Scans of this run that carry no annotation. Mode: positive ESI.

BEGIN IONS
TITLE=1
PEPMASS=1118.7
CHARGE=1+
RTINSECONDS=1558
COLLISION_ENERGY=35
1087.0 100
407.0 78
827.7 58
1032.7 38
612.6 34
697.1 33
944.5 28
646.5 27
1002.5 23
1090.0 19
END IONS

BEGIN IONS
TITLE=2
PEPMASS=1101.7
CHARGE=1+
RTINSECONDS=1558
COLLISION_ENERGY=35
665.3 100
647.3 22
1083.6 21
1043.3 19
485.3 18
607.3 10
486.3 9
970.5 7
892.5 6
504.3 5
891.4 4
988.4 4
339.3 4
391.2 3
END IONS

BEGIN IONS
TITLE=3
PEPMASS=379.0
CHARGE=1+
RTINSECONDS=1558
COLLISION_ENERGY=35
311.0 100
310.0 33
END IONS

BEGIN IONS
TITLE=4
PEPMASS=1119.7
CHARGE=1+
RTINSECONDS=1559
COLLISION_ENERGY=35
936.8 100
1074.9 92
831.2 89
957.4 89
1091.5 75
1079.8 57
829.1 43
841.6 23
END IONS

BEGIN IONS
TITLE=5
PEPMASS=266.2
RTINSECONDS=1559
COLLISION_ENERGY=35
238.0 100
202.0 56
166.0 13
249.0 13
251.0 10
174.1 8
166.9 7
250.1 7
257.4 4
223.0 4
247.8 3
238.7 3
138.1 3
193.2 2
END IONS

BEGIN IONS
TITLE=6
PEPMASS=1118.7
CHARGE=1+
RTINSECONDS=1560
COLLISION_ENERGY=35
729.6 100
431.0 34
963.0 33
END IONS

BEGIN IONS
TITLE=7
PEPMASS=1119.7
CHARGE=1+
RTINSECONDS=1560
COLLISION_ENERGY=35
1088.4 100
1086.4 71
701.1 70
990.5 61
957.1 49
533.5 41
1069.3 37
877.5 27
945.3 26
1076.8 25
795.6 18
1040.0 17
1102.3 16
720.4 13
END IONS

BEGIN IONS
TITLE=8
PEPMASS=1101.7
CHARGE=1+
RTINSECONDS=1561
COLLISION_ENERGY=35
665.2 100
1083.5 29
647.3 29
1043.4 20
485.2 17
607.3 9
486.2 9
892.3 7
339.3 7
970.4 6
891.4 6
391.2 4
988.4 3
598.3 3
END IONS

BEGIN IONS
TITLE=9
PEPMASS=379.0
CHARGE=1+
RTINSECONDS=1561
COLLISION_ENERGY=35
311.0 100
310.0 31
END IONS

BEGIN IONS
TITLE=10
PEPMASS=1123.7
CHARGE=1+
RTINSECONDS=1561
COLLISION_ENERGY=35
1066.6 100
1065.6 86
1106.6 27
1105.6 20
995.6 7
994.6 6
1038.6 4
1096.7 4
1095.6 3
1067.5 3
1037.6 2
864.5 2
END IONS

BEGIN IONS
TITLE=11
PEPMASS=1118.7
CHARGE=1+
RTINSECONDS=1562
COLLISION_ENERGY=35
1069.1 100
956.8 59
962.3 52
1074.5 18
END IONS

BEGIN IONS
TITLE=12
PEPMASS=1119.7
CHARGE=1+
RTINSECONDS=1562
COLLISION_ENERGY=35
1087.0 100
602.5 64
519.3 21
1097.3 19
END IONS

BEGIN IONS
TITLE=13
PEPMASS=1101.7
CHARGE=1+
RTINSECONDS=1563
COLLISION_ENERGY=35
665.3 100
647.3 30
1083.6 27
485.3 19
1043.5 13
607.3 10
486.2 8
891.3 8
892.4 6
339.2 5
970.4 5
504.4 4
988.2 4
598.3 4
END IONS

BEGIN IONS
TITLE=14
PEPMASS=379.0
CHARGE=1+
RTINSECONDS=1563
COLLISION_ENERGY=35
310.9 100
309.9 30
END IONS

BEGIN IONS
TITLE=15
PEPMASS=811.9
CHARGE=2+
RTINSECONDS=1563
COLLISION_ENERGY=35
736.8 100
737.6 57
680.2 44
788.5 29
681.0 27
1165.6 22
723.0 17
666.5 14
793.7 11
1164.5 10
1166.6 8
1222.5 8
728.2 8
1066.6 7
END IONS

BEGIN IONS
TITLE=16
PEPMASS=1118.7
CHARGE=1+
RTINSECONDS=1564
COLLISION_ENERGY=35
1075.2 100
681.3 56
751.5 34
766.8 31
835.3 22
664.9 20
776.4 19
956.1 15
END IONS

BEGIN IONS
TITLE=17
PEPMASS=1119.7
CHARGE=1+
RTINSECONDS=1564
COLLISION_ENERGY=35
1101.4 100
809.9 39
1087.4 33
1009.9 32
962.7 9
891.2 8
END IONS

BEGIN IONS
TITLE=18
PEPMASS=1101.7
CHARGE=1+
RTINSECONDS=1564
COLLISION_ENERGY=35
665.2 100
647.2 30
1083.6 29
485.3 20
1043.5 16
891.4 8
607.2 8
504.3 7
486.3 7
988.4 6
339.2 5
970.5 4
892.5 4
632.3 3
END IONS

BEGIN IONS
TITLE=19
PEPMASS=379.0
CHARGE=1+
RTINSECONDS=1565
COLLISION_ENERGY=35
311.0 100
310.1 43
END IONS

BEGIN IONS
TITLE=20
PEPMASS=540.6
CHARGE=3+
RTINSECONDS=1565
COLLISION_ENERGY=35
736.5 100
522.3 40
327.2 23
491.3 21
209.9 21
299.1 20
512.3 19
352.8 17
398.6 17
524.7 17
319.5 15
469.2 15
284.6 14
208.2 12
END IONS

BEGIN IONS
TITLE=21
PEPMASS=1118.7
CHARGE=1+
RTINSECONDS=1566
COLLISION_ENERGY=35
965.2 100
1044.3 96
825.2 61
582.4 48
875.3 30
750.3 29
815.3 20
432.2 18
END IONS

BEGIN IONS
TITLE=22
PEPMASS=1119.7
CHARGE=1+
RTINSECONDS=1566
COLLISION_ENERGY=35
1098.7 100
751.3 60
957.0 31
1071.6 20
1072.6 19
1101.2 16
1075.6 16
600.1 15
END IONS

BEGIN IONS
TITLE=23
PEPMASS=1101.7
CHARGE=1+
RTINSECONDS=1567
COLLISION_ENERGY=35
665.3 100
1083.5 36
647.4 31
1043.5 19
485.3 17
486.3 10
607.3 9
970.5 8
892.4 6
891.4 6
339.2 6
504.2 5
632.4 4
833.9 4
END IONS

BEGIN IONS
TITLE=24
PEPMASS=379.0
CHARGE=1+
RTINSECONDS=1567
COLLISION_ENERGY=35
311.0 100
310.0 30
END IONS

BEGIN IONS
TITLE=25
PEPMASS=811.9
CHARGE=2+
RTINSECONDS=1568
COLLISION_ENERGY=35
736.8 100
737.4 81
680.2 56
681.0 38
788.6 33
1165.6 25
723.0 22
666.6 17
738.1 16
1166.5 13
793.7 12
1066.6 11
802.3 10
1164.6 9
END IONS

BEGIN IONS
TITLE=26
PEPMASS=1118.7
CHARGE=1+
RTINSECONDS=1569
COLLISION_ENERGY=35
794.2 100
745.4 61
956.1 60
893.2 59
1006.1 52
676.8 40
END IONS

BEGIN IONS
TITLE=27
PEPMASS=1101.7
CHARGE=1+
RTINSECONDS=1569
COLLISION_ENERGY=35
665.3 100
1083.5 36
647.3 25
485.2 16
1043.4 14
607.2 11
486.2 10
891.3 9
892.4 8
339.3 6
970.4 6
504.3 5
632.3 4
391.3 4
END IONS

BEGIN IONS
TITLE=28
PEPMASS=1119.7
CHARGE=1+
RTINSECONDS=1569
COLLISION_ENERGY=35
756.4 100
1101.4 88
957.7 47
795.2 32
948.2 29
651.9 29
372.5 21
END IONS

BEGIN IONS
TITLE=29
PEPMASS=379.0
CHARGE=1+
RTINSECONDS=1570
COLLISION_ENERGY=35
311.0 100
310.0 31
END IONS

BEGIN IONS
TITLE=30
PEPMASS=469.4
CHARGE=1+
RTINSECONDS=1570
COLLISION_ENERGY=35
451.8 100
243.0 72
385.3 63
409.1 56
387.7 45
449.2 42
452.4 40
459.8 31
423.4 30
262.0 28
391.1 27
412.9 27
466.9 26
296.9 23
END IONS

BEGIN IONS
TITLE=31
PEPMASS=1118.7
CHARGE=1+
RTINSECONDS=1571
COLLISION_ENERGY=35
956.0 100
750.6 80
793.9 75
771.4 64
584.4 47
971.5 38
901.6 28
948.6 22
986.5 19
980.5 19
458.1 9
END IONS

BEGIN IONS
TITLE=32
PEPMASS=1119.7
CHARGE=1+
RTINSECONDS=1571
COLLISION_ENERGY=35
962.3 100
1085.2 72
957.5 67
441.0 61
896.4 59
1100.8 56
1091.7 38
829.5 13
603.9 13
END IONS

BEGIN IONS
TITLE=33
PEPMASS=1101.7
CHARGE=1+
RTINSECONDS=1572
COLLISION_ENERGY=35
665.2 100
1083.6 30
647.3 24
1043.3 22
485.2 14
486.2 7
607.3 7
892.4 6
891.5 6
970.4 5
339.2 4
504.2 4
514.2 4
1073.5 4
END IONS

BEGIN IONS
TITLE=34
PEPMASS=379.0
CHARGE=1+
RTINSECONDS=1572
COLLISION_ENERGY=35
311.0 100
310.0 33
END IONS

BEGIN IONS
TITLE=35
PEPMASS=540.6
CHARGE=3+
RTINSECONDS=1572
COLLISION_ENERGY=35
736.3 100
523.3 56
349.1 33
745.4 30
481.9 25
499.8 24
525.6 23
521.9 22
366.5 19
428.2 19
497.1 18
483.7 16
537.6 16
168.2 11
END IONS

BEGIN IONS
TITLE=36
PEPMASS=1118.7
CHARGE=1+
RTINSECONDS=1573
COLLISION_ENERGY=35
1100.6 100
858.5 81
600.2 57
1046.2 51
647.2 46
956.3 41
1008.7 19
END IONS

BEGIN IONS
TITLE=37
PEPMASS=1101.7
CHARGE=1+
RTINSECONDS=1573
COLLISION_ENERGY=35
665.2 100
647.3 26
1083.7 26
1043.4 17
485.3 15
607.3 8
486.2 8
988.5 6
891.5 6
892.3 5
339.1 5
970.5 5
504.3 4
598.5 4
END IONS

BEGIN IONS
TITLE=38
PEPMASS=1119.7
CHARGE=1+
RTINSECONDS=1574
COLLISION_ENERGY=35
1001.4 100
763.5 92
922.3 55
837.0 41
END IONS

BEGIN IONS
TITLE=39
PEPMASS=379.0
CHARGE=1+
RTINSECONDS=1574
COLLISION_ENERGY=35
311.0 100
310.0 36
END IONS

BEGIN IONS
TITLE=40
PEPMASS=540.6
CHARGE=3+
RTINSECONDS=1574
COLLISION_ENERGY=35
736.6 100
522.2 63
431.3 47
523.0 40
477.8 39
457.6 36
419.6 30
741.4 28
454.1 22
338.2 21
495.2 21
524.7 17
512.7 17
740.0 17
END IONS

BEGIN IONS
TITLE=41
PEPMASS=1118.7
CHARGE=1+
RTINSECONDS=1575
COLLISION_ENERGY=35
1087.8 100
746.4 61
1060.6 46
956.4 41
1104.8 33
1008.7 21
1020.7 9
962.7 6
END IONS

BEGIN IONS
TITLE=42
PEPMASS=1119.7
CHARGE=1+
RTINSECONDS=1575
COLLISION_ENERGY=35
812.2 100
1103.5 50
859.5 46
1101.8 29
938.8 28
883.4 25
1100.9 25
972.7 17
851.3 17
921.2 4
END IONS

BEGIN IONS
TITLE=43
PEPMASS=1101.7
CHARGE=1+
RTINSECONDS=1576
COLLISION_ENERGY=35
665.2 100
647.3 25
1083.6 25
485.3 18
1043.4 15
607.3 8
486.3 8
891.4 7
892.3 7
339.3 5
504.2 5
1073.6 4
988.4 4
536.3 3
END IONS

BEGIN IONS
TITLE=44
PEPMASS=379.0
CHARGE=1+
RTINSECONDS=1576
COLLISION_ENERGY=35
311.0 100
310.1 43
END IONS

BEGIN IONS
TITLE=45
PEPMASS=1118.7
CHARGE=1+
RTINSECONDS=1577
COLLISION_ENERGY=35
1060.6 100
894.2 80
935.9 51
1056.2 40
1099.3 39
1100.7 31
956.4 30
END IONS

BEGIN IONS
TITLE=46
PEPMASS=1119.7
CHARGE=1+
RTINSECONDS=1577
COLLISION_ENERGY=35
632.3 100
779.1 47
910.4 44
1091.6 37
957.6 35
1119.7 31
977.4 25
1101.7 22
END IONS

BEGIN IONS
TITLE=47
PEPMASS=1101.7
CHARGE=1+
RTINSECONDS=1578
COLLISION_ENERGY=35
665.2 100
1083.6 33
647.3 31
485.3 18
1043.3 17
607.3 9
486.2 8
891.4 7
970.6 6
339.2 6
892.4 5
504.4 4
598.3 3
1073.6 3
END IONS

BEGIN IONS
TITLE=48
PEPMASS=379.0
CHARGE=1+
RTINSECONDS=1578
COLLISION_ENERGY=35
310.9 100
310.0 30
END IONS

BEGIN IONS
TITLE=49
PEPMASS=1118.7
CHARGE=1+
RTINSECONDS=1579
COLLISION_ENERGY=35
906.9 100
915.5 64
1071.7 41
1118.3 39
1059.7 36
1077.8 33
1084.0 30
828.3 28
843.5 22
973.3 22
1032.0 16
955.4 15
850.7 13
894.9 11
END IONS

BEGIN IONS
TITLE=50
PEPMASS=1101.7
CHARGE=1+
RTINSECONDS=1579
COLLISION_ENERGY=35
665.2 100
647.3 28
1083.7 23
1043.4 19
485.3 15
607.3 11
486.2 7
892.3 6
988.5 6
891.4 6
970.5 5
339.2 4
391.3 4
504.3 3
END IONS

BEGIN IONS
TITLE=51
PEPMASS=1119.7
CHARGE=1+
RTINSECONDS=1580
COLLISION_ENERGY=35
1082.9 100
1083.5 91
779.7 54
1073.6 42
963.0 24
1075.3 10
END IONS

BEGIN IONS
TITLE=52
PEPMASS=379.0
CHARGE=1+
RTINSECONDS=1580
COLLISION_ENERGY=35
311.0 100
310.0 31
END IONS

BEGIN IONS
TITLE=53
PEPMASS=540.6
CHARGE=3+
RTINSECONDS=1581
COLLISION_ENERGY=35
736.3 100
497.3 73
509.7 69
491.4 52
526.7 49
522.4 41
516.1 27
450.5 26
523.2 26
379.1 25
451.8 22
503.9 20
284.1 20
233.1 16
END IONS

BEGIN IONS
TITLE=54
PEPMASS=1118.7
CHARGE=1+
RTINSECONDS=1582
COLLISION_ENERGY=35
750.5 100
649.4 76
1008.8 69
834.8 69
794.1 68
920.4 63
1088.4 60
813.3 54
854.9 49
956.4 28
END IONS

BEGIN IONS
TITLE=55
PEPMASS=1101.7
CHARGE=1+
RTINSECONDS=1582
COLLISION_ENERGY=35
665.2 100
1083.6 31
647.3 30
485.2 22
1043.4 19
891.4 8
486.2 8
607.2 8
339.2 7
970.5 6
504.2 5
892.3 5
391.3 4
357.2 4
END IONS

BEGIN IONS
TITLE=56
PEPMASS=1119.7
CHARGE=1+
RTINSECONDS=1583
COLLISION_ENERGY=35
1091.9 100
445.5 49
913.6 47
609.3 31
777.5 31
750.2 31
1063.8 26
902.4 23
916.5 21
547.1 21
END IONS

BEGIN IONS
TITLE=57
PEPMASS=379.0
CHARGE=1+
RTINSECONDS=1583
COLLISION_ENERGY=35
311.0 100
310.1 40
END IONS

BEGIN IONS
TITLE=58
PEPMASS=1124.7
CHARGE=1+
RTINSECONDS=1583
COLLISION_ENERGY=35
1066.6 100
1065.6 98
1106.7 26
1105.7 21
994.6 8
995.7 7
1037.6 4
1096.7 4
1095.6 3
1038.6 3
863.5 3
898.5 2
END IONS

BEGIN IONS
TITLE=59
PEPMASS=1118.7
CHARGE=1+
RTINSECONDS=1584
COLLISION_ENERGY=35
865.1 100
1005.6 79
1101.0 77
1041.1 71
894.3 68
477.3 58
1083.4 57
749.4 37
646.1 22
END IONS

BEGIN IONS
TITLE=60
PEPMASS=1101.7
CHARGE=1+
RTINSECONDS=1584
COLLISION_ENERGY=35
665.2 100
1083.6 28
647.2 28
485.3 19
1043.5 16
607.3 11
504.2 8
486.2 8
892.3 7
891.3 6
970.4 6
339.1 5
391.2 4
598.5 4
END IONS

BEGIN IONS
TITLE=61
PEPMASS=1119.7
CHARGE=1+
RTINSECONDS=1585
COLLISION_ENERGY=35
1097.6 100
623.3 11
910.6 10
660.3 4
END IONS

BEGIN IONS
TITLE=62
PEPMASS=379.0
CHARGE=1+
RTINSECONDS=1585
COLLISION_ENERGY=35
311.0 100
310.0 29
END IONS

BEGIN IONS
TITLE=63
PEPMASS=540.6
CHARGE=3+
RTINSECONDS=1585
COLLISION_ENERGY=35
736.4 100
737.0 67
491.5 46
509.4 17
582.7 13
679.9 12
497.9 11
525.5 8
382.4 7
1165.7 5
728.3 4
482.3 4
484.3 4
583.4 3
END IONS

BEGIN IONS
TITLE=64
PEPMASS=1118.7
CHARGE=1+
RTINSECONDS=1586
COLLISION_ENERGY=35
711.0 100
500.1 93
667.1 40
1100.3 35
749.5 31
971.7 29
701.4 29
1091.6 26
END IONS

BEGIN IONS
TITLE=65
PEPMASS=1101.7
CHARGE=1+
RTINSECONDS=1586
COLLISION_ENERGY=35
665.2 100
647.4 29
1083.6 25
1043.5 19
485.2 17
891.3 9
607.4 8
486.2 7
892.4 6
504.3 5
339.3 5
745.3 4
1073.5 4
970.5 4
END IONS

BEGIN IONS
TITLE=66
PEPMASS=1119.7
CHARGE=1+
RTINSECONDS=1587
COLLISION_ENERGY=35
957.6 100
1101.7 81
913.7 76
1045.0 61
911.1 54
665.3 46
917.3 43
752.3 33
722.5 18
1062.1 17
467.4 11
838.6 10
941.3 7
END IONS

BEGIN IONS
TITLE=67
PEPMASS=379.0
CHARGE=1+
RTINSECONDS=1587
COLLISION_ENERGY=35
311.0 100
310.0 30
END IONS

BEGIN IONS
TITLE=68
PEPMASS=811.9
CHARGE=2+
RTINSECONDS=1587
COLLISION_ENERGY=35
736.8 100
737.5 60
680.2 54
681.0 33
1165.6 24
723.1 22
788.4 16
789.0 14
1066.5 11
666.2 11
1166.6 10
1222.6 10
802.2 9
793.9 8
END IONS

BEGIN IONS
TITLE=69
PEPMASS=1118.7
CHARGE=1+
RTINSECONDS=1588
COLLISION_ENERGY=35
714.6 100
743.3 48
1100.5 37
956.3 33
995.5 28
1091.7 27
542.1 22
764.1 22
1033.4 12
END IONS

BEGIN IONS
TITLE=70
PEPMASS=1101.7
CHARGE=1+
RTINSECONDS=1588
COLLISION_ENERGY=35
665.3 100
647.2 29
1083.6 29
485.3 20
1043.4 20
892.5 8
607.3 7
891.4 7
486.2 6
970.4 6
339.1 6
632.3 5
504.3 3
988.5 3
END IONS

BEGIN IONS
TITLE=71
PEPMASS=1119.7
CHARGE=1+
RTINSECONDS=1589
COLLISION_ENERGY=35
880.5 100
668.2 88
878.2 75
974.3 74
1119.9 66
641.2 28
END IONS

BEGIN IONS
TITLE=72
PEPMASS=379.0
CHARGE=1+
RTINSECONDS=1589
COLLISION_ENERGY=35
311.0 100
310.1 45
END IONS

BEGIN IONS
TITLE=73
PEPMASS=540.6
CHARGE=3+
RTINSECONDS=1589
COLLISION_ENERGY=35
649.4 100
502.8 95
521.4 82
346.3 65
490.2 42
308.4 37
512.4 36
736.3 36
447.5 32
511.0 32
362.5 28
222.1 26
372.3 25
532.0 25
END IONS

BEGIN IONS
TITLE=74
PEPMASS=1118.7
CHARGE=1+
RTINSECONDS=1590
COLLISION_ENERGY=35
1081.6 100
682.4 76
817.3 44
909.1 43
380.3 26
922.2 23
750.3 17
892.5 8
907.0 7
END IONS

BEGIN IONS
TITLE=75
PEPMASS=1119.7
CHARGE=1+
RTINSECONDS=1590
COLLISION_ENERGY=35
1001.5 100
1101.3 45
883.5 42
828.2 24
1063.2 20
921.6 18
END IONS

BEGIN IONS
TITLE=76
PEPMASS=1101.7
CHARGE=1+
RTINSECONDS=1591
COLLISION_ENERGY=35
665.2 100
1083.7 31
647.3 28
1043.4 22
485.2 20
607.3 10
486.3 8
970.4 7
891.4 7
892.4 6
988.4 6
504.2 6
339.1 5
514.3 3
END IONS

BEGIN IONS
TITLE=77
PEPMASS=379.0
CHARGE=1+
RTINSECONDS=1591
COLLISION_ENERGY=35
310.9 100
309.9 30
END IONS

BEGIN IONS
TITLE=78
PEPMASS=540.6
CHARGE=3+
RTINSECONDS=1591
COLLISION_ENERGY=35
523.4 100
513.3 98
555.1 62
466.3 61
294.3 48
627.7 42
451.1 34
440.0 33
532.3 32
475.7 32
491.5 32
538.5 28
472.3 27
736.4 26
END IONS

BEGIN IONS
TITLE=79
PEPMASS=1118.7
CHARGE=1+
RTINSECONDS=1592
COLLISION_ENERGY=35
1113.0 100
829.4 53
1101.2 19
840.5 16
END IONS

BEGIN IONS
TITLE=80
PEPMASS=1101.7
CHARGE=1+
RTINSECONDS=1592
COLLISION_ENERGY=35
665.2 100
647.3 30
1083.6 28
485.3 19
1043.3 19
607.4 10
891.4 10
486.4 8
339.1 6
892.4 6
504.2 6
514.3 6
970.4 5
988.5 4
END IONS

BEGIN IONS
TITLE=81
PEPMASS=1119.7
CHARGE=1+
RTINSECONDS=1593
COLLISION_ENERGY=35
1076.1 100
1006.5 78
704.7 77
1086.9 76
558.8 58
1091.5 56
1100.8 55
1090.7 54
508.2 54
1044.5 32
911.6 15
END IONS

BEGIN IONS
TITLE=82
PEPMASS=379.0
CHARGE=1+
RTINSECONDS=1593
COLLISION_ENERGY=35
311.0 100
310.0 32
END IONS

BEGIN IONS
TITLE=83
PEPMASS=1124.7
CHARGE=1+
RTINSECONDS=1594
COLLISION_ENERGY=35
1066.6 100
1065.7 36
1106.7 25
1105.8 10
995.6 7
1038.7 4
1096.7 3
994.5 2
864.6 2
END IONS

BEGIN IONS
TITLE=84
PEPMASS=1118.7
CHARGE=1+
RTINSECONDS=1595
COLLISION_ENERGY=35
1101.2 100
1074.1 66
971.3 64
685.4 45
966.6 43
700.3 32
END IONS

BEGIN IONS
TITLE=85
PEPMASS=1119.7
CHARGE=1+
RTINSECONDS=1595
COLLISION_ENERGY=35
738.6 100
389.7 81
957.0 64
722.5 64
747.0 61
761.4 54
1102.5 32
910.8 20
777.4 16
END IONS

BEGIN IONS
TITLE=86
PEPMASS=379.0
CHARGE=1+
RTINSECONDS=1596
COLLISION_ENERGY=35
310.9 100
310.0 33
END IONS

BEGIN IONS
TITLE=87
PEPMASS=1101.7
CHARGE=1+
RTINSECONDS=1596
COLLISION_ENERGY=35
665.2 100
647.3 34
1083.5 26
1043.5 21
485.3 16
607.3 12
891.4 7
486.4 6
892.3 6
970.5 5
391.3 4
339.2 4
504.3 4
598.4 3
END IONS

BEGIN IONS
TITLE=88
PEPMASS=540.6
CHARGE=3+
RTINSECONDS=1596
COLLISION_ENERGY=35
736.5 100
529.1 77
522.4 65
483.8 51
470.1 48
307.2 33
449.6 27
457.3 24
287.2 24
458.6 22
530.8 21
518.5 21
442.1 21
422.0 18
END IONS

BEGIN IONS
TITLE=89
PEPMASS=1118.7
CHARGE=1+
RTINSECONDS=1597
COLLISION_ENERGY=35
1004.5 100
875.2 88
END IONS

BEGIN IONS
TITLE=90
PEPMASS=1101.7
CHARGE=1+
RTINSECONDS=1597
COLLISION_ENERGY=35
665.2 100
1083.5 26
647.2 25
485.3 19
1043.4 18
486.2 10
607.2 8
892.4 8
891.4 8
339.2 5
970.4 5
988.6 4
598.4 4
372.1 3
END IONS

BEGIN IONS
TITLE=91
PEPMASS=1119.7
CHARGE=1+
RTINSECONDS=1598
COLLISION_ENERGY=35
900.8 100
935.4 99
1047.6 85
1008.7 55
602.6 49
1088.8 47
851.3 38
877.7 35
1003.4 30
1070.4 24
1068.7 22
801.0 20
786.6 10
END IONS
